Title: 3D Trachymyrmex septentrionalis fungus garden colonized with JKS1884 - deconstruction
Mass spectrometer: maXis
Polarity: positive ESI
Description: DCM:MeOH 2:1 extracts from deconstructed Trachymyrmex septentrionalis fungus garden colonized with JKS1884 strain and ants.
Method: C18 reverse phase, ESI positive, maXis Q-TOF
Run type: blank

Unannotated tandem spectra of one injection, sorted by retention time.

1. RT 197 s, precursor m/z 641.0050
#m/z;I(rel)
540.009;9
542.003;7
582.017;10
602.024;100
603.025;19
604.015;4
641.002;14

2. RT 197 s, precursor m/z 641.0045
#m/z;I(rel)
540.012;6
582.013;6
602.025;100
603.033;6
640.998;12

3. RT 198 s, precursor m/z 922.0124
#m/z;I(rel)
155.983;7
329.126;5
501.193;6
622.054;7
643.996;11
659.794;6
678.013;7
686.013;6
722.957;6
922.007;100

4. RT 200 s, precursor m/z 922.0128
#m/z;I(rel)
266.859;6
328.850;6
339.237;7
412.032;8
592.168;11
622.022;7
644.004;8
693.362;7
722.971;6
922.014;100

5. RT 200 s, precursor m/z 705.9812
#m/z;I(rel)
158.988;7
229.039;7
398.897;7
484.032;7
561.160;7
602.021;44
644.014;100
645.016;16
685.947;11
705.985;36

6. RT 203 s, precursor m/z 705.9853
#m/z;I(rel)
308.988;7
406.136;5
428.831;5
602.014;6
622.046;5
643.932;6
644.007;100
645.017;18
657.984;7
705.992;16

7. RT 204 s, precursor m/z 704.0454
#m/z;I(rel)
102.976;7
337.206;7
437.961;6
463.113;8
498.826;7
582.023;15
602.025;28
644.015;100
645.019;19
686.015;9

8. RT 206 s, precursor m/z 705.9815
#m/z;I(rel)
190.909;6
258.926;7
582.012;10
602.015;30
603.036;7
622.032;7
643.930;7
644.014;100
645.016;15
705.975;22

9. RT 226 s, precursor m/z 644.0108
#m/z;I(rel)
455.993;13
518.004;8
540.002;8
582.016;25
602.024;100
603.025;19
619.963;7
637.964;14
639.982;7
644.013;64

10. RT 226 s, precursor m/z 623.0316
#m/z;I(rel)
393.971;20
413.976;13
415.972;14
455.987;19
475.994;23
477.989;34
540.006;100
541.009;12
558.016;35
623.031;99

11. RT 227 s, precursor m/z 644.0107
#m/z;I(rel)
455.980;17
518.007;13
539.997;12
562.021;12
581.995;12
582.024;18
602.022;100
603.018;26
637.970;18
644.008;50

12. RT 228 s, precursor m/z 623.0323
#m/z;I(rel)
393.970;21
413.978;14
415.972;13
455.987;19
475.993;21
477.989;36
540.007;94
541.008;13
558.018;34
623.032;100

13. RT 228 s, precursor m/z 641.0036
#m/z;I(rel)
602.022;100
603.042;12
622.025;8
641.000;11

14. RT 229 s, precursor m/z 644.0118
#m/z;I(rel)
373.967;8
517.995;12
540.007;13
562.025;15
582.010;26
602.023;100
603.027;14
619.979;8
640.999;13
644.012;79

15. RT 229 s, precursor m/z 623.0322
#m/z;I(rel)
393.969;21
413.976;14
415.972;14
455.988;20
475.994;21
477.989;34
540.006;100
541.009;11
558.016;31
623.032;94

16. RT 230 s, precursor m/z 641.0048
#m/z;I(rel)
320.989;4
337.214;6
455.989;6
518.006;6
582.012;5
602.022;100
603.028;14
622.020;6
637.979;4
641.002;20

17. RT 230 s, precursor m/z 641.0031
#m/z;I(rel)
393.971;5
517.996;8
562.009;8
582.020;7
602.023;100
603.024;13
641.005;16

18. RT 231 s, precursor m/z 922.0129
#m/z;I(rel)
193.049;7
268.997;5
274.920;7
423.991;8
541.923;5
568.050;7
622.018;12
644.000;6
722.875;5
922.017;100

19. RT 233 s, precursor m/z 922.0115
#m/z;I(rel)
298.177;7
331.232;6
350.189;7
418.964;7
547.865;6
621.066;6
622.020;9
642.799;7
821.972;7
922.009;100

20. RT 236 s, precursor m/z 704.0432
#m/z;I(rel)
203.034;6
222.899;5
281.016;7
354.016;5
602.013;7
622.031;15
642.951;5
644.011;100
645.008;10
698.013;5

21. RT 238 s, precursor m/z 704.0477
#m/z;I(rel)
210.967;5
215.993;6
354.014;5
602.028;27
610.933;6
643.886;6
644.010;100
644.997;6
647.014;6
680.958;7

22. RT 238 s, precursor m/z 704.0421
#m/z;I(rel)
186.078;7
333.001;8
496.942;8
502.870;7
539.999;7
582.022;9
602.018;11
622.037;9
644.011;100
645.022;15

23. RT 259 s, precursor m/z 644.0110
#m/z;I(rel)
248.974;8
518.006;13
539.998;18
562.013;11
582.010;17
602.027;100
603.034;22
604.028;10
638.974;9
644.011;65

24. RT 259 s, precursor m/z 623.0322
#m/z;I(rel)
393.970;22
413.977;14
415.972;14
455.987;19
475.993;21
477.989;38
540.005;99
541.007;11
558.016;32
623.032;100

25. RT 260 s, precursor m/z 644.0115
#m/z;I(rel)
125.990;15
518.003;14
540.002;11
582.015;21
602.028;100
603.033;24
622.028;12
637.975;13
639.965;12
644.009;64

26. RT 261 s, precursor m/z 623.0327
#m/z;I(rel)
393.969;21
413.977;12
415.971;11
455.987;17
475.994;19
477.989;36
540.006;97
541.007;11
558.016;29
623.031;100

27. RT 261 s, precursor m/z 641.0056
#m/z;I(rel)
225.047;5
393.967;10
456.023;5
538.003;5
538.990;5
540.001;9
602.022;100
603.032;17
619.963;6
641.003;16

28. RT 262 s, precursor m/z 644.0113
#m/z;I(rel)
393.964;10
518.002;12
519.994;8
542.010;13
562.001;12
582.019;11
602.023;100
603.032;20
639.969;8
644.011;78

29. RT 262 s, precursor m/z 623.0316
#m/z;I(rel)
393.971;20
413.977;12
415.973;14
455.986;18
475.994;20
477.990;35
540.006;98
541.010;13
558.017;31
623.033;100

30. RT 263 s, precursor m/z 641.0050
#m/z;I(rel)
540.013;7
581.989;5
601.955;4
602.028;100
603.029;16
604.035;4
641.000;14

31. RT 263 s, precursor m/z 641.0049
#m/z;I(rel)
336.943;6
377.016;5
517.954;7
518.009;5
540.007;8
582.020;6
602.024;100
603.022;14
604.026;5
641.005;15

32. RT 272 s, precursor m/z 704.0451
#m/z;I(rel)
135.004;6
215.127;8
308.993;6
451.063;7
602.020;31
621.463;7
622.040;8
640.826;6
644.010;100
645.003;9

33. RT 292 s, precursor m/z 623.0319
#m/z;I(rel)
331.954;11
393.970;23
413.976;17
415.973;14
455.987;21
475.994;23
477.989;40
540.006;100
558.017;35
623.033;96

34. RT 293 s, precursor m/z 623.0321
#m/z;I(rel)
331.953;14
393.971;21
413.977;16
415.972;15
455.986;21
475.995;23
477.990;38
540.006;100
558.018;32
623.032;94

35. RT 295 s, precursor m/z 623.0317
#m/z;I(rel)
331.955;14
393.970;23
413.976;19
415.973;15
455.988;21
475.994;25
477.990;41
540.006;100
558.016;36
623.033;96

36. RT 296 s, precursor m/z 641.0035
#m/z;I(rel)
299.920;5
324.900;5
333.951;5
455.967;5
522.023;5
540.011;9
541.012;8
602.020;100
603.030;13
631.032;6

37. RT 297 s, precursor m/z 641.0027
#m/z;I(rel)
316.073;5
421.850;5
539.997;9
582.005;11
601.858;5
602.025;100
603.026;24
619.953;4
637.981;5
641.001;13

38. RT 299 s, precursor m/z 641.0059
#m/z;I(rel)
477.998;8
518.009;7
527.093;7
581.987;9
582.033;8
601.946;6
602.023;100
603.024;18
620.970;7
622.012;7

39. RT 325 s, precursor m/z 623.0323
#m/z;I(rel)
393.970;22
413.976;16
415.973;13
455.988;21
475.994;24
477.988;39
540.005;100
541.008;11
558.016;30
623.032;90

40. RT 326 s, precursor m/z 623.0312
#m/z;I(rel)
331.954;13
393.971;22
413.977;16
415.971;17
455.987;19
475.994;22
477.989;37
540.006;100
558.016;35
623.032;90

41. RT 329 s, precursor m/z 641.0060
#m/z;I(rel)
166.035;8
290.932;13
393.981;8
496.739;8
538.026;9
563.019;8
582.006;9
602.023;100
603.026;13
622.068;8

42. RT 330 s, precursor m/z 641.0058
#m/z;I(rel)
306.953;10
400.867;9
414.162;13
435.990;9
538.008;10
540.014;11
582.020;10
602.021;100
603.031;35
639.163;9

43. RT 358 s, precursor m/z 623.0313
#m/z;I(rel)
393.971;24
413.976;16
415.973;15
455.986;18
475.993;23
477.989;38
540.006;100
541.006;13
558.017;31
623.032;88

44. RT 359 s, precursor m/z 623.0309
#m/z;I(rel)
331.953;13
393.970;27
413.977;12
415.972;12
455.987;18
475.992;23
477.989;40
540.006;100
558.017;30
623.033;87

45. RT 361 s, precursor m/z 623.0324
#m/z;I(rel)
393.971;23
413.977;11
415.975;14
455.987;20
475.995;22
477.990;38
540.006;100
541.009;11
558.018;33
623.033;96

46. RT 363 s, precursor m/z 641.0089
#m/z;I(rel)
168.067;11
176.951;12
243.100;11
338.211;11
400.187;11
519.084;13
601.820;11
602.023;100

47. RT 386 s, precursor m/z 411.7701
#m/z;I(rel)
255.153;18
319.193;35
322.208;26
337.200;100
339.215;41
340.225;22
355.202;21
357.239;43
360.219;20
386.178;21

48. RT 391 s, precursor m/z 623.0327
#m/z;I(rel)
331.953;11
393.971;24
413.977;14
415.974;14
455.987;21
475.993;26
477.990;42
540.007;100
558.017;33
623.031;100

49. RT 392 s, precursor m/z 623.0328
#m/z;I(rel)
331.954;13
393.970;21
413.976;17
415.972;14
455.987;19
475.993;22
477.989;42
540.005;100
558.016;32
623.032;86

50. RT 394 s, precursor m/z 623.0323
#m/z;I(rel)
393.971;21
413.976;14
415.973;13
455.986;21
475.993;23
477.988;37
540.006;100
541.009;12
558.016;34
623.031;87

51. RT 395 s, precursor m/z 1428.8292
#m/z;I(rel)
184.076;13
261.044;10
682.637;100
683.636;40
684.635;21
780.547;11
807.583;10
845.719;8
942.661;15
943.675;11

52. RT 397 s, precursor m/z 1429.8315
#m/z;I(rel)
124.999;7
261.045;8
521.306;8
682.635;100
683.633;42
684.634;17
806.554;8
845.701;7
942.664;14
943.677;12

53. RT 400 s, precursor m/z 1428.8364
#m/z;I(rel)
261.041;7
682.495;10
682.635;100
683.574;9
683.640;37
684.638;13
806.564;10
807.586;8
942.655;11
943.665;9

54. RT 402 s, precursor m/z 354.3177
#m/z;I(rel)
97.104;10
118.074;7
119.088;11
162.132;7
184.072;100
206.191;77
207.192;26
234.216;11
312.329;9
313.295;7

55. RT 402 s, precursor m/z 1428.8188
#m/z;I(rel)
101.075;7
261.039;9
682.563;6
682.629;100
683.636;34
684.627;5
806.580;7
942.669;18
943.676;12
1372.528;5

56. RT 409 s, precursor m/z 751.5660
#m/z;I(rel)
146.981;9
151.153;8
164.006;11
184.073;100
185.075;22
383.176;7
568.497;21
569.500;8
692.488;15
693.499;9

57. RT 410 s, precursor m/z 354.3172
#m/z;I(rel)
108.080;9
110.097;8
125.006;16
131.091;10
184.072;100
185.081;9
206.186;74
208.203;10
230.138;13
272.143;8

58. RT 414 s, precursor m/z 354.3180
#m/z;I(rel)
108.081;8
109.086;6
118.057;7
120.086;7
125.001;19
184.075;100
202.109;8
206.188;54
208.202;9
234.222;10

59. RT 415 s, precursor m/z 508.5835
#m/z;I(rel)
256.292;6
361.318;6
393.268;5
398.815;5
458.289;5
464.948;5
508.581;100

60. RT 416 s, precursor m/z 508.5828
#m/z;I(rel)
209.119;5
234.142;5
256.299;9
284.328;5
313.028;4
396.872;4
407.831;5
508.580;100
